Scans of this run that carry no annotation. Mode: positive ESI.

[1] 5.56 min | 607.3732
ions = {102.0687: 311, 124.0822: 282, 133.0879: 1000, 134.0917: 86, 144.0795: 322, 146.0973: 207, 155.1018: 203, 166.0927: 275, 175.0983: 93, 177.1152: 592, 188.1045: 180, 210.1183: 85, 221.1439: 155, 375.2053: 89}

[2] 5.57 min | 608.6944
ions = {102.0667: 368, 117.0889: 61, 124.0796: 343, 131.0671: 127, 133.0847: 1000, 134.0883: 65, 144.0759: 150, 146.0921: 200, 155.0981: 190, 166.0908: 68, 177.1109: 391, 178.1152: 62, 188.1046: 65, 221.1367: 90}

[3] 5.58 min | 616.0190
ions = {102.0665: 295, 124.0804: 344, 133.0848: 1000, 144.0751: 481, 146.0921: 228, 155.0979: 192, 166.0893: 208, 168.1051: 92, 177.1111: 782, 188.1009: 113, 221.1368: 238, 437.2371: 95, 613.9971: 89, 614.3359: 119}

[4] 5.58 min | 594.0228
ions = {102.0662: 596, 111.0724: 148, 117.0882: 78, 124.0803: 479, 131.0642: 97, 133.0844: 1000, 134.0925: 114, 144.0733: 148, 146.0923: 108, 155.0957: 423, 168.1078: 121, 175.0962: 108, 177.1106: 536, 196.0829: 83}

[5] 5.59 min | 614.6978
ions = {102.0665: 305, 124.0798: 214, 131.0703: 72, 133.0847: 1000, 134.0868: 74, 144.0760: 274, 146.0925: 171, 155.0977: 153, 166.0880: 191, 177.1110: 521, 188.1024: 94, 221.1347: 173, 393.2026: 92, 437.2283: 96}

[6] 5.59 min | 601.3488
ions = {102.0646: 669, 110.0682: 170, 124.0782: 502, 131.0639: 238, 133.0848: 944, 144.0745: 556, 155.0955: 210, 166.0901: 323, 177.1118: 1000, 188.0957: 184, 190.1185: 177, 207.0544: 222, 221.1379: 315, 479.2469: 166}

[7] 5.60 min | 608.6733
ions = {102.0617: 534, 117.0861: 86, 124.0753: 398, 131.0600: 94, 133.0791: 1000, 134.0838: 88, 144.0676: 94, 146.0865: 342, 155.0919: 163, 159.0935: 77, 166.0787: 107, 168.0977: 95, 177.1032: 554, 221.1266: 97}

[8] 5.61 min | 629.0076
ions = {102.0621: 258, 124.0748: 260, 133.0793: 1000, 134.0816: 67, 144.0694: 411, 146.0853: 111, 155.0910: 114, 166.0817: 227, 177.1032: 637, 188.0942: 169, 210.1066: 115, 221.1288: 177, 232.1192: 63, 437.2117: 63}

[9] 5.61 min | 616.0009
ions = {102.0603: 306, 111.0624: 122, 124.0734: 230, 133.0791: 1000, 134.0858: 122, 144.0686: 396, 146.0869: 172, 155.0907: 249, 166.0813: 350, 177.1046: 492, 221.1243: 274, 309.1791: 161, 481.2317: 122, 614.2942: 126}

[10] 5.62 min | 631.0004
ions = {102.0617: 245, 124.0743: 313, 133.0799: 1000, 144.0689: 331, 146.0868: 116, 155.0914: 149, 166.0824: 265, 177.1037: 571, 188.0951: 139, 221.1314: 157, 349.1673: 87, 525.2585: 87, 628.9882: 112, 630.9962: 153}

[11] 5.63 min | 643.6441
ions = {102.0566: 364, 124.0676: 167, 131.0570: 97, 133.0718: 1000, 137.0470: 112, 144.0614: 306, 146.0788: 177, 155.0844: 177, 166.0724: 265, 177.0936: 798, 178.0966: 151, 188.0837: 231, 221.1162: 249, 437.1874: 117}

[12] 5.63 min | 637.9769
ions = {102.0569: 441, 117.0773: 62, 124.0676: 354, 131.0546: 76, 133.0719: 1000, 144.0602: 143, 146.0784: 355, 155.0828: 299, 166.0722: 158, 168.0904: 109, 175.0769: 106, 177.0942: 695, 199.1034: 80, 221.1169: 136}

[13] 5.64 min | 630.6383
ions = {102.0565: 489, 124.0673: 662, 133.0715: 1000, 144.0634: 252, 146.0793: 361, 155.0830: 191, 166.0725: 372, 177.0950: 958, 188.0851: 327, 210.0967: 293, 221.1170: 333, 232.0982: 205, 393.1681: 213, 437.1918: 183}

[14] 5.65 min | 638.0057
ions = {102.0594: 682, 117.0824: 96, 124.0713: 596, 129.0947: 114, 131.0608: 104, 133.0755: 1000, 144.0670: 214, 146.0803: 362, 155.0878: 383, 169.0820: 93, 175.0792: 104, 177.0990: 848, 188.0866: 112, 221.1221: 134}

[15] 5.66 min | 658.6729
ions = {102.0576: 177, 124.0707: 264, 133.0751: 1000, 144.0641: 458, 146.0823: 299, 155.0894: 141, 166.0762: 302, 168.0932: 127, 175.0843: 129, 177.0987: 693, 178.1007: 178, 188.0894: 271, 221.1233: 266, 287.1324: 118}

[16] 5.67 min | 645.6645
ions = {102.0588: 359, 117.0818: 141, 120.0733: 202, 124.0699: 183, 133.0737: 1000, 144.0629: 120, 155.0880: 151, 166.0763: 150, 177.0985: 483, 199.1042: 138, 221.1224: 142, 349.1461: 121, 643.9603: 128, 645.6732: 133}

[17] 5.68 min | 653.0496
ions = {102.0656: 151, 111.0691: 103, 117.0947: 97, 124.0773: 219, 129.0986: 95, 133.0826: 1000, 136.0738: 93, 144.0752: 235, 146.0894: 129, 155.0956: 283, 159.0947: 91, 177.1096: 286, 201.1163: 97, 221.1342: 140}

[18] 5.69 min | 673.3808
ions = {102.0676: 385, 124.0804: 284, 133.0833: 1000, 144.0727: 448, 146.0905: 322, 155.0983: 225, 166.0872: 357, 168.1021: 154, 177.1093: 933, 178.1142: 210, 187.1088: 195, 188.1010: 164, 210.1177: 145, 221.1343: 293}

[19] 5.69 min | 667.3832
ions = {102.0655: 445, 111.0719: 168, 124.0779: 475, 131.0662: 154, 133.0839: 1000, 136.0710: 124, 146.0927: 253, 155.0978: 391, 166.0867: 126, 168.1042: 117, 175.0915: 101, 177.1093: 417, 221.1364: 150, 622.0166: 244}

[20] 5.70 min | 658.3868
ions = {110.0698: 333, 124.0765: 504, 129.0992: 320, 133.0836: 612, 146.0899: 358, 155.0954: 353, 166.0865: 683, 168.1035: 375, 177.1075: 1000, 188.0979: 325, 213.0830: 282, 221.1348: 423, 260.0969: 343, 602.0043: 287}

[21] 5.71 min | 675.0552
ions = {121.0820: 245, 124.0790: 436, 129.1011: 264, 133.0862: 1000, 144.0783: 258, 146.0937: 388, 166.0894: 664, 175.1039: 279, 177.1143: 421, 199.1294: 294, 210.1157: 325, 393.1980: 266, 479.2401: 338, 559.8112: 254}

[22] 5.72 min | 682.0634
ions = {102.0657: 522, 124.0773: 214, 129.1007: 147, 131.0667: 120, 133.0851: 1000, 134.0881: 152, 146.0916: 220, 155.0961: 159, 166.0879: 139, 175.0979: 136, 177.1106: 586, 232.1315: 95, 241.1259: 107, 254.1353: 108}

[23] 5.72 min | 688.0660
ions = {102.0659: 556, 110.0700: 309, 129.1003: 349, 133.0841: 658, 144.0730: 345, 146.0919: 541, 166.0896: 463, 177.1110: 1000, 188.1032: 315, 199.1204: 338, 210.1174: 438, 221.1361: 313, 554.2846: 290, 569.3074: 294}

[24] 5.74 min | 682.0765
ions = {102.0663: 519, 110.0696: 210, 111.0694: 183, 115.0845: 234, 124.0794: 566, 129.1009: 286, 133.0833: 1000, 137.0625: 178, 146.0925: 552, 155.0952: 556, 175.0962: 195, 177.1131: 390, 237.1281: 210, 622.0190: 251}

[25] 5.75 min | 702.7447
ions = {102.0672: 161, 110.0703: 217, 129.1016: 256, 133.0845: 1000, 136.0760: 215, 144.0774: 499, 146.0925: 153, 155.0932: 228, 166.0886: 187, 177.1098: 435, 188.1014: 295, 226.1220: 176, 232.1227: 167, 325.2159: 209}

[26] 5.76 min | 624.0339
ions = {331.9542: 31, 393.9681: 46, 413.9757: 35, 415.9710: 34, 475.9913: 44, 477.9869: 67, 540.0045: 161, 558.0143: 57, 622.0292: 1000, 624.0345: 36}

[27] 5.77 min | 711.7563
ions = {102.0642: 261, 110.0703: 375, 120.0802: 547, 124.0818: 406, 129.1003: 447, 133.0853: 1000, 146.0947: 324, 155.0976: 253, 159.0903: 263, 177.1129: 512, 185.0881: 331, 231.1184: 251, 257.2027: 255, 373.1948: 269}

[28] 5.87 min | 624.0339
ions = {393.9708: 46, 475.9934: 31, 477.9868: 53, 540.0046: 167, 558.0154: 50, 622.0294: 1000, 624.0329: 34}

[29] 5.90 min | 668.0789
ions = {110.0739: 159, 120.0786: 472, 129.1030: 254, 159.0895: 600, 160.0989: 162, 166.0859: 521, 186.1264: 149, 201.1199: 216, 206.1002: 166, 253.1208: 166, 355.1961: 218, 399.2336: 167, 432.7275: 211, 622.0327: 1000}

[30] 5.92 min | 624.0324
ions = {393.9715: 40, 455.9867: 39, 475.9926: 49, 477.9888: 61, 540.0072: 148, 558.0175: 44, 622.0287: 1000}

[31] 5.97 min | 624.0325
ions = {393.9704: 47, 455.9867: 36, 475.9931: 36, 477.9876: 62, 540.0057: 150, 558.0157: 53, 622.0286: 1000}

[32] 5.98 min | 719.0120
ions = {110.0724: 186, 120.0805: 1000, 121.0839: 177, 129.1010: 712, 136.0752: 240, 159.0896: 334, 166.0860: 586, 185.1302: 179, 201.1204: 250, 217.0998: 198, 229.1215: 213, 235.1065: 180, 253.1169: 387, 302.1407: 186}

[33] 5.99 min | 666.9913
ions = {120.0787: 220, 129.1006: 196, 159.0926: 190, 166.0853: 192, 187.1477: 132, 195.1154: 149, 209.1045: 271, 270.1285: 170, 300.1684: 143, 355.1646: 135, 434.2047: 176, 558.0112: 133, 622.0262: 1000, 623.0317: 259}

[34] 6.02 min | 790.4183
ions = {103.0530: 243, 120.0800: 1000, 127.0480: 261, 129.1019: 829, 130.0628: 406, 136.0776: 526, 159.0907: 590, 166.0861: 234, 185.1623: 257, 217.1362: 310, 241.1288: 224, 244.1315: 229, 258.1133: 339, 270.1425: 240}

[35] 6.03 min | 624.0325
ions = {393.9715: 40, 455.9868: 31, 475.9926: 32, 477.9890: 55, 540.0050: 123, 558.0159: 41, 622.0289: 1000}

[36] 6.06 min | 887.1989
ions = {110.0706: 285, 120.0803: 557, 129.1010: 1000, 136.0753: 310, 157.0972: 187, 159.0912: 216, 167.1207: 196, 185.0935: 206, 215.1424: 229, 226.1484: 222, 227.1731: 257, 252.1028: 201, 369.1700: 238, 621.3185: 232}

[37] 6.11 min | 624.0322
ions = {393.9682: 50, 413.9747: 34, 455.9873: 31, 475.9919: 38, 477.9899: 65, 540.0054: 157, 541.0074: 30, 558.0169: 62, 622.0288: 1000, 624.0300: 31}

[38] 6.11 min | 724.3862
ions = {110.0716: 531, 120.0774: 396, 129.1022: 629, 129.1289: 270, 136.0749: 602, 155.0780: 261, 159.0921: 274, 167.0812: 343, 169.0941: 295, 215.1354: 341, 233.1468: 484, 280.1379: 1000, 312.1525: 261, 393.2249: 343}

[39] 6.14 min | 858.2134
ions = {102.0534: 450, 104.0507: 514, 120.0806: 1000, 129.1009: 943, 136.0770: 700, 138.0552: 390, 148.0624: 426, 169.0995: 412, 185.0909: 471, 199.1042: 412, 201.1225: 409, 216.1371: 395, 280.1418: 712, 393.2200: 655}

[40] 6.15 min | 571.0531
ions = {110.0707: 625, 120.0806: 288, 129.1033: 304, 136.0752: 339, 141.1044: 357, 172.1166: 637, 203.1004: 457, 215.1394: 414, 217.1380: 1000, 231.0947: 463, 266.1624: 407, 301.1304: 435, 328.1855: 281, 447.2361: 308}

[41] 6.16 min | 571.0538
ions = {104.0516: 261, 110.0707: 1000, 120.0798: 411, 129.1002: 583, 172.1156: 556, 203.1039: 481, 215.1384: 317, 217.1367: 711, 231.0957: 249, 240.1290: 317, 266.1579: 297, 280.1443: 250, 344.1835: 286, 429.2238: 278}

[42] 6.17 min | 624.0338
ions = {393.9716: 41, 455.9851: 37, 475.9950: 34, 477.9889: 75, 540.0054: 145, 558.0145: 43, 622.0292: 1000}

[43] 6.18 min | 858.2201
ions = {110.0705: 745, 120.0804: 779, 129.1021: 1000, 136.0769: 659, 197.1261: 328, 201.1258: 324, 217.1392: 687, 230.1208: 361, 241.0847: 332, 260.1008: 324, 280.1392: 540, 295.1380: 308, 393.2226: 328, 465.1284: 321}

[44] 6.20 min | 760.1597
ions = {110.0721: 793, 120.0798: 1000, 129.1025: 774, 131.0856: 357, 136.0757: 790, 159.0910: 534, 169.0944: 477, 215.1351: 326, 217.1331: 342, 231.0973: 324, 298.1392: 451, 310.1809: 337, 330.1379: 360, 365.1970: 363}

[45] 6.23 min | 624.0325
ions = {393.9709: 45, 475.9942: 36, 477.9901: 62, 540.0046: 151, 558.0137: 61, 622.0296: 1000, 624.0372: 31}

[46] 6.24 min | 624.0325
ions = {393.9697: 54, 413.9764: 32, 415.9725: 41, 455.9855: 35, 475.9939: 48, 477.9881: 75, 540.0052: 178, 558.0175: 69, 622.0295: 1000, 624.0343: 33}

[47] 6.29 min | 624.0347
ions = {393.9702: 48, 455.9898: 42, 475.9932: 50, 477.9885: 71, 540.0055: 160, 558.0171: 62, 622.0286: 1000}

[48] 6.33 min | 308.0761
ions = {128.0627: 63, 129.0690: 178, 155.0598: 42, 158.9753: 1000, 159.9800: 147, 160.9727: 773, 161.9742: 70, 162.9707: 153, 170.9757: 58, 196.9950: 48, 205.1051: 44, 227.0420: 41, 275.0452: 85, 276.0429: 37}

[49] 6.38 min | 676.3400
ions = {104.0525: 530, 120.0796: 845, 129.1013: 1000, 159.0900: 341, 187.1105: 397, 188.0704: 761, 203.1208: 319, 205.0956: 365, 217.0862: 426, 242.1776: 321, 245.0949: 818, 246.1001: 293, 364.1503: 573, 413.1805: 282}

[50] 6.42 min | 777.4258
ions = {103.0512: 209, 110.0717: 280, 120.0802: 665, 129.1017: 1000, 136.0733: 266, 159.0901: 312, 183.1496: 199, 186.1268: 232, 201.1195: 178, 212.1073: 180, 240.1311: 169, 244.1261: 173, 284.1343: 163, 312.1658: 217}

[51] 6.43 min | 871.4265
ions = {110.0702: 746, 120.0806: 264, 129.1009: 1000, 136.0759: 336, 159.0890: 360, 189.0847: 229, 201.1310: 247, 216.0969: 228, 232.1076: 238, 272.1258: 217, 292.1262: 216, 339.1550: 214, 448.2062: 213, 871.4229: 319}

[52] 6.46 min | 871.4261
ions = {110.0720: 361, 120.0795: 419, 129.1017: 1000, 136.0742: 710, 159.0909: 568, 169.0979: 296, 183.1524: 304, 186.1264: 365, 201.1223: 307, 226.1172: 354, 226.1563: 367, 230.1151: 292, 275.1199: 335, 438.2246: 354}

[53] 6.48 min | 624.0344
ions = {455.9871: 37, 475.9932: 39, 477.9901: 52, 540.0068: 151, 558.0151: 52, 622.0286: 1000}

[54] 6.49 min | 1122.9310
ions = {102.0511: 366, 120.0795: 1000, 129.1010: 484, 153.1034: 377, 186.1233: 333, 201.1044: 392, 213.0864: 306, 217.0801: 479, 229.0999: 444, 237.1301: 321, 272.0994: 433, 341.1424: 457, 376.1680: 598, 763.9208: 306}

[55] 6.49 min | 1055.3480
ions = {120.0799: 387, 129.1008: 1000, 187.1098: 633, 201.1221: 376, 215.1020: 276, 215.1398: 298, 228.1705: 357, 231.1730: 373, 233.1654: 289, 243.1309: 249, 244.0923: 293, 261.1598: 472, 262.1506: 266, 390.2044: 311}

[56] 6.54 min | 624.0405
ions = {393.9741: 38, 413.9788: 33, 455.9933: 35, 475.9981: 41, 477.9919: 60, 540.0096: 147, 558.0220: 53, 622.0333: 1000}

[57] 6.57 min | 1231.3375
ions = {110.0695: 315, 120.0795: 646, 129.1006: 1000, 136.0735: 709, 167.0770: 211, 186.1219: 212, 189.1223: 482, 191.1169: 231, 226.1149: 234, 226.1557: 229, 231.1026: 252, 284.1240: 705, 685.0952: 235, 730.8906: 317}

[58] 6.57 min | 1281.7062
ions = {101.0703: 398, 120.0786: 1000, 129.1010: 581, 136.0751: 684, 185.0891: 276, 189.1234: 602, 266.1652: 251, 277.1455: 282, 284.1199: 594, 298.1613: 260, 656.8425: 351, 684.5919: 376, 684.6285: 253, 684.8547: 307}

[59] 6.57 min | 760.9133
ions = {104.0509: 197, 110.0700: 511, 120.0807: 408, 129.1003: 1000, 136.0729: 243, 172.1141: 217, 186.1212: 174, 203.0990: 234, 213.0780: 240, 215.1380: 243, 217.1351: 484, 229.1124: 181, 231.0962: 254, 245.1257: 182}

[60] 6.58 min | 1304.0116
ions = {120.0788: 1000, 129.1017: 712, 132.0973: 388, 136.0748: 589, 143.1179: 374, 189.1219: 438, 231.0965: 293, 242.1460: 282, 249.1581: 284, 284.1212: 766, 654.8307: 382, 677.8486: 339, 684.8662: 398, 912.7880: 350}

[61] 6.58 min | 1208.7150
ions = {110.0706: 213, 120.0796: 1000, 129.1021: 824, 132.1008: 199, 136.0742: 542, 143.1145: 190, 189.1217: 370, 211.1429: 184, 284.1205: 367, 397.1992: 237, 649.5983: 190, 656.5915: 181, 685.0858: 234, 912.8155: 205}

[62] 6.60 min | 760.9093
ions = {110.0684: 272, 120.0816: 548, 129.1025: 1000, 136.0752: 629, 156.0785: 229, 197.1269: 289, 199.1786: 192, 215.1330: 341, 217.1342: 481, 229.1166: 185, 231.0960: 366, 240.1278: 248, 242.1122: 190, 243.1381: 190}

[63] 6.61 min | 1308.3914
ions = {120.0783: 810, 129.1001: 908, 132.0991: 394, 136.0730: 489, 167.0835: 289, 187.0699: 305, 189.1218: 358, 200.1007: 297, 219.1122: 323, 284.1204: 1000, 628.5383: 373, 730.6345: 279, 875.1097: 304, 912.4504: 371}

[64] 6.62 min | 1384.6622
ions = {110.0698: 392, 120.0803: 944, 129.1004: 794, 136.0739: 1000, 189.1235: 359, 226.1532: 502, 240.0986: 338, 266.1566: 357, 284.1163: 615, 628.5345: 349, 730.6167: 467, 731.1434: 375, 913.1590: 372, 974.2012: 595}

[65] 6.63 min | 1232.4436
ions = {110.0706: 657, 120.0794: 844, 129.1011: 1000, 132.0984: 267, 136.0737: 646, 137.0755: 264, 167.0809: 345, 189.1202: 737, 203.1008: 252, 284.1241: 750, 588.3275: 274, 656.5739: 403, 656.8191: 287, 685.1119: 264}

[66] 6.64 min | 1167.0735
ions = {103.0501: 244, 110.0688: 308, 120.0793: 909, 129.0997: 1000, 136.0741: 641, 183.1483: 328, 226.1553: 293, 231.0938: 244, 240.0946: 369, 284.1193: 512, 285.1298: 253, 684.8622: 263, 685.1343: 288, 841.7501: 270}

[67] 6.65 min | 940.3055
ions = {102.0528: 180, 120.0800: 1000, 129.1012: 638, 187.0689: 292, 215.1361: 219, 216.0964: 286, 259.1046: 272, 356.1432: 228, 716.4376: 333, 716.9406: 293, 823.4962: 322, 824.0017: 200, 824.5059: 231, 889.0252: 181}

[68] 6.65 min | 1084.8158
ions = {120.0793: 1000, 129.1003: 617, 136.0751: 258, 216.0969: 336, 242.1478: 254, 259.1061: 284, 716.4379: 367, 716.9351: 331, 772.9857: 388, 823.5016: 513, 824.0054: 434, 824.5151: 273, 1047.0646: 259, 1047.6056: 275}

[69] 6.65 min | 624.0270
ions = {393.9680: 34, 455.9848: 35, 475.9904: 39, 477.9857: 56, 540.0024: 137, 558.0121: 47, 622.0244: 1000}

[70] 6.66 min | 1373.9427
ions = {120.0800: 1000, 129.1005: 449, 132.1051: 456, 136.0727: 663, 189.1227: 582, 201.1247: 352, 258.1360: 359, 284.1210: 936, 348.1768: 359, 685.0630: 399, 685.1035: 423, 763.8862: 413, 912.8038: 435, 913.1329: 437}

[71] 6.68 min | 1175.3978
ions = {110.0698: 299, 120.0799: 1000, 129.1033: 823, 136.0763: 422, 187.0701: 280, 216.0989: 260, 259.1062: 310, 716.4385: 367, 716.9412: 342, 824.0112: 373, 889.5305: 325, 997.0671: 338, 1047.6073: 323, 1048.1104: 282}

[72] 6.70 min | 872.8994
ions = {110.0712: 401, 120.0799: 433, 129.1018: 1000, 130.0638: 277, 136.0751: 517, 141.1004: 175, 159.0909: 703, 169.0985: 184, 183.1468: 380, 185.1633: 192, 212.1013: 196, 500.2408: 214, 812.4319: 206, 812.7631: 236}

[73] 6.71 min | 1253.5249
ions = {110.0724: 572, 120.0802: 869, 129.1025: 1000, 136.0729: 881, 159.0891: 580, 167.0820: 414, 191.1194: 455, 217.1313: 412, 284.1239: 798, 359.1244: 394, 399.1788: 424, 656.3194: 469, 813.1238: 408, 875.4567: 424}

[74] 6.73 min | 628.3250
ions = {110.0708: 215, 120.0801: 272, 135.1175: 262, 143.0749: 173, 145.0644: 272, 145.0982: 222, 162.0220: 661, 179.0477: 1000, 181.1158: 199, 185.1563: 189, 207.1059: 201, 233.0564: 244, 303.2216: 233, 308.0884: 612}

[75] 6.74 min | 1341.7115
ions = {103.0558: 244, 120.0796: 1000, 129.0618: 398, 129.1010: 596, 136.0735: 372, 141.1031: 264, 189.1207: 554, 200.1030: 277, 204.0890: 250, 284.1258: 555, 730.6272: 278, 730.8871: 240, 731.1312: 299, 1322.3064: 258}

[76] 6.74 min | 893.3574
ions = {110.0713: 1000, 120.0803: 742, 129.1020: 915, 159.0888: 302, 185.0917: 275, 185.1659: 667, 187.1091: 273, 187.1430: 312, 213.1611: 268, 235.1163: 245, 240.1358: 290, 298.1387: 285, 654.3586: 382, 768.4426: 246}

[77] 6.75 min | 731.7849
ions = {102.0579: 232, 103.0576: 125, 110.0743: 736, 116.0742: 287, 120.0852: 1000, 121.0886: 157, 129.1055: 763, 130.1101: 125, 155.0894: 173, 169.1383: 137, 187.0797: 129, 187.1503: 122, 209.1009: 119, 217.1434: 291}

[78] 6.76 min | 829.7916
ions = {102.0588: 323, 110.0748: 445, 120.0846: 969, 129.1065: 1000, 201.1276: 266, 205.1062: 280, 215.1449: 258, 216.1026: 346, 243.1491: 254, 244.1031: 319, 259.1161: 290, 356.1568: 282, 716.4702: 251, 823.5374: 249}

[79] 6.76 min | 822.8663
ions = {110.0752: 948, 116.0751: 365, 120.0857: 743, 129.1056: 1000, 132.0836: 140, 136.0794: 357, 159.0957: 279, 171.1183: 145, 187.1510: 137, 207.1206: 197, 215.1463: 156, 217.1420: 155, 232.1180: 329, 240.1394: 140}

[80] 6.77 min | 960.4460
ions = {101.0709: 266, 110.0742: 598, 120.0840: 500, 129.1073: 1000, 136.0805: 673, 159.0963: 701, 185.1003: 302, 215.1602: 251, 216.1051: 252, 300.1371: 282, 312.1682: 308, 489.2561: 262, 529.3207: 268, 813.1364: 282}

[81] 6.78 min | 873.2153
ions = {110.0777: 495, 120.0883: 323, 129.1096: 1000, 130.0733: 265, 136.0820: 553, 155.0909: 206, 159.1022: 590, 183.1617: 210, 186.1042: 182, 207.1243: 217, 211.1575: 206, 232.1276: 199, 312.1767: 216, 357.1906: 180}

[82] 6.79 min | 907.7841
ions = {110.0778: 1000, 116.0770: 521, 120.0877: 675, 129.0739: 267, 129.1094: 848, 159.0999: 249, 169.1067: 248, 187.1559: 517, 216.1088: 238, 231.1113: 238, 240.1140: 365, 258.1270: 226, 259.1126: 228, 770.4180: 352}

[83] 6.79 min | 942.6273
ions = {110.0775: 426, 116.0770: 187, 120.0872: 1000, 129.1103: 771, 185.1766: 194, 215.1538: 236, 216.1128: 396, 259.1265: 394, 277.1339: 225, 364.1677: 178, 716.4808: 229, 716.9938: 175, 823.5619: 221, 840.4457: 176}

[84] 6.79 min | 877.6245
ions = {110.0779: 777, 116.0764: 410, 120.0878: 741, 121.0910: 186, 129.1099: 1000, 130.0726: 227, 136.0824: 400, 141.1108: 210, 189.0916: 183, 226.1376: 171, 232.1276: 199, 242.1693: 252, 277.1301: 241, 736.4512: 186}

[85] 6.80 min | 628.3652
ions = {110.0771: 1000, 120.0873: 590, 129.1101: 635, 159.0866: 281, 162.0336: 348, 167.0922: 274, 179.0590: 572, 195.0992: 307, 209.1200: 688, 233.0734: 318, 249.1472: 307, 284.1454: 316, 298.1597: 271, 298.2020: 291}

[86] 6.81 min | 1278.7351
ions = {110.0760: 581, 120.0869: 1000, 129.1094: 699, 136.0816: 443, 189.1329: 302, 200.1113: 283, 217.1560: 274, 244.1005: 257, 266.1751: 336, 284.1381: 671, 656.3906: 249, 656.6308: 252, 656.8578: 276, 677.8929: 248}

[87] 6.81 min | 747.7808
ions = {102.0592: 183, 110.0765: 508, 116.0762: 339, 120.0861: 1000, 129.1085: 528, 136.0819: 169, 141.1081: 218, 159.0974: 163, 187.1531: 274, 201.1333: 174, 213.0974: 199, 217.1465: 213, 240.1100: 230, 249.1342: 266}

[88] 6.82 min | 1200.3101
ions = {110.0749: 524, 120.0869: 789, 129.0735: 367, 129.1079: 1000, 136.0807: 750, 157.1384: 374, 171.1180: 376, 201.1364: 320, 231.1051: 315, 262.1241: 391, 284.1334: 359, 537.3105: 315, 656.3814: 339, 684.8815: 485}

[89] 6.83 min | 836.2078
ions = {110.0733: 987, 120.0831: 1000, 129.1048: 889, 136.0780: 779, 159.0932: 317, 185.0969: 282, 186.1292: 261, 209.1065: 256, 213.0912: 293, 220.1138: 276, 237.1395: 705, 284.1324: 370, 350.2267: 333, 451.2690: 345}

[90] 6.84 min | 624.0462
ions = {393.9782: 34, 455.9973: 38, 476.0057: 38, 477.9981: 73, 540.0169: 148, 541.0240: 33, 558.0287: 51, 622.0437: 1000, 624.0499: 30}

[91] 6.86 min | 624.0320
ions = {393.9699: 47, 415.9715: 32, 455.9860: 41, 475.9944: 42, 477.9876: 71, 540.0059: 154, 558.0186: 53, 622.0291: 1000, 624.0353: 31}

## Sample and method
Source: Homo sapiens
Acquired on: maXis
Sample: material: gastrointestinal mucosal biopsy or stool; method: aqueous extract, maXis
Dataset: Human dataset
